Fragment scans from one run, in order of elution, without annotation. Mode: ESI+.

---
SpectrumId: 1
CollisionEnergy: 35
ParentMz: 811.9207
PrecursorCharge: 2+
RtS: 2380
masses: [666.229, 680.420, 681.523, 722.851, 723.705, 727.841, 736.778, 737.506, 788.563, 793.680, 802.214, 995.475, 1065.521, 1066.533, 1164.584, 1165.535, 1166.638, 1222.565]
heights: [124, 560, 50, 109, 59, 39, 1000, 382, 226, 94, 92, 45, 42, 73, 84, 179, 60, 79]

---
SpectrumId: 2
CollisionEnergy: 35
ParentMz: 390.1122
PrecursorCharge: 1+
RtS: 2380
masses: [258.217, 278.925, 301.675, 308.068, 313.688, 319.222, 321.754, 334.994, 336.282, 346.301, 350.283, 353.320, 354.393, 371.372, 372.324, 375.029, 376.054, 380.798]
heights: [101, 189, 204, 1000, 94, 97, 177, 90, 88, 175, 131, 185, 100, 185, 435, 168, 105, 169]

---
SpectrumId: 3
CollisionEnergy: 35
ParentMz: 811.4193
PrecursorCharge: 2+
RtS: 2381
masses: [666.047, 679.873, 680.564, 722.625, 728.296, 736.595, 737.472, 788.098, 789.095, 793.656, 801.845, 994.509, 1065.481, 1066.545, 1164.577, 1165.531, 1221.605, 1222.612]
heights: [108, 289, 282, 121, 45, 1000, 171, 170, 52, 68, 68, 41, 80, 47, 182, 105, 78, 41]

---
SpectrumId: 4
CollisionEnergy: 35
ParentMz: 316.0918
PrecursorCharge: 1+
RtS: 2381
masses: [132.892, 188.074, 205.197, 239.016, 241.302, 261.098, 271.773, 272.919, 274.044, 275.045, 278.867, 286.119, 287.205, 288.075, 297.926, 300.197, 305.263, 308.119]
heights: [151, 119, 170, 176, 384, 391, 141, 452, 234, 309, 250, 150, 267, 196, 1000, 261, 129, 180]

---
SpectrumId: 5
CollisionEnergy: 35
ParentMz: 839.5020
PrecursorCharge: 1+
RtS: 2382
masses: [503.396, 521.536, 539.429, 559.122, 559.822, 595.494, 613.523, 729.399, 785.389, 803.175, 810.858, 811.549, 821.374]
heights: [25, 44, 34, 29, 25, 196, 1000, 24, 25, 36, 55, 56, 152]

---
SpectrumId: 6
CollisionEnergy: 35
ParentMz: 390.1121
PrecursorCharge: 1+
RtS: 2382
masses: [164.176, 165.210, 297.303, 308.107, 321.977, 330.727, 335.077, 343.078, 346.118, 349.054, 353.372, 358.802, 368.399, 371.366, 372.223, 374.338, 375.191, 377.375]
heights: [118, 106, 234, 1000, 166, 72, 57, 123, 65, 311, 71, 92, 96, 216, 406, 68, 174, 67]

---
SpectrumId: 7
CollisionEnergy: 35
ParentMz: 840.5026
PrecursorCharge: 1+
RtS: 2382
masses: [521.425, 522.549, 539.352, 540.503, 595.405, 596.499, 611.560, 613.454, 614.490, 803.573, 821.447, 822.494]
heights: [43, 31, 31, 23, 124, 71, 26, 1000, 489, 31, 181, 89]

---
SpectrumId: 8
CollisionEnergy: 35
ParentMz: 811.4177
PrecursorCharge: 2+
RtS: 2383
masses: [666.116, 680.117, 681.120, 722.372, 723.037, 727.752, 736.336, 737.074, 788.097, 788.922, 793.182, 794.011, 1065.470, 1066.527, 1164.580, 1165.616, 1221.614, 1222.636]
heights: [184, 768, 137, 98, 179, 66, 828, 1000, 338, 63, 133, 66, 115, 64, 272, 171, 122, 60]

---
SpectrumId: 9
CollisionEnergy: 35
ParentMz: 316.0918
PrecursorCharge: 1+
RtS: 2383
masses: [132.989, 174.211, 193.097, 219.221, 239.248, 250.207, 258.038, 261.150, 262.226, 270.868, 273.104, 274.804, 277.898, 279.084, 280.192, 287.225, 294.884, 307.137]
heights: [107, 113, 182, 216, 104, 89, 86, 1000, 109, 82, 246, 138, 178, 479, 126, 136, 141, 99]

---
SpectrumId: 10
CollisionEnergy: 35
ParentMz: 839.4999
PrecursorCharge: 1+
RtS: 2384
masses: [503.445, 521.440, 539.425, 559.066, 595.472, 613.489, 631.491, 803.427, 811.047, 812.044, 821.370]
heights: [28, 56, 32, 31, 170, 1000, 20, 35, 101, 21, 144]

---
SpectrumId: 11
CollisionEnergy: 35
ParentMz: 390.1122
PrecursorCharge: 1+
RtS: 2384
masses: [164.202, 204.968, 235.180, 293.223, 308.074, 321.858, 344.056, 353.344, 354.232, 358.835, 368.213, 371.402, 372.385, 373.141, 373.957, 375.069, 380.663, 381.343]
heights: [241, 89, 150, 77, 1000, 147, 169, 138, 151, 266, 279, 104, 580, 129, 239, 230, 166, 109]

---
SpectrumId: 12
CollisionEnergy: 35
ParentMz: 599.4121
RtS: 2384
masses: [203.220, 209.259, 221.228, 364.246, 377.280, 391.362, 401.316, 415.404, 441.387, 489.460, 493.417, 507.320, 563.489, 581.414]
heights: [30, 34, 114, 26, 26, 36, 26, 50, 69, 20, 30, 1000, 40, 209]

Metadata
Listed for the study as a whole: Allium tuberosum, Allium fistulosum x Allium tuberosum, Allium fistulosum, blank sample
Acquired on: LTQ-FT (Thermo Fisher Scientific)
Sample: organism: Allium tuberosum; tissue: leaf; cultivar: Kinumidori
Study: Comaparaive metabolite analysis of three Allium species
Accession: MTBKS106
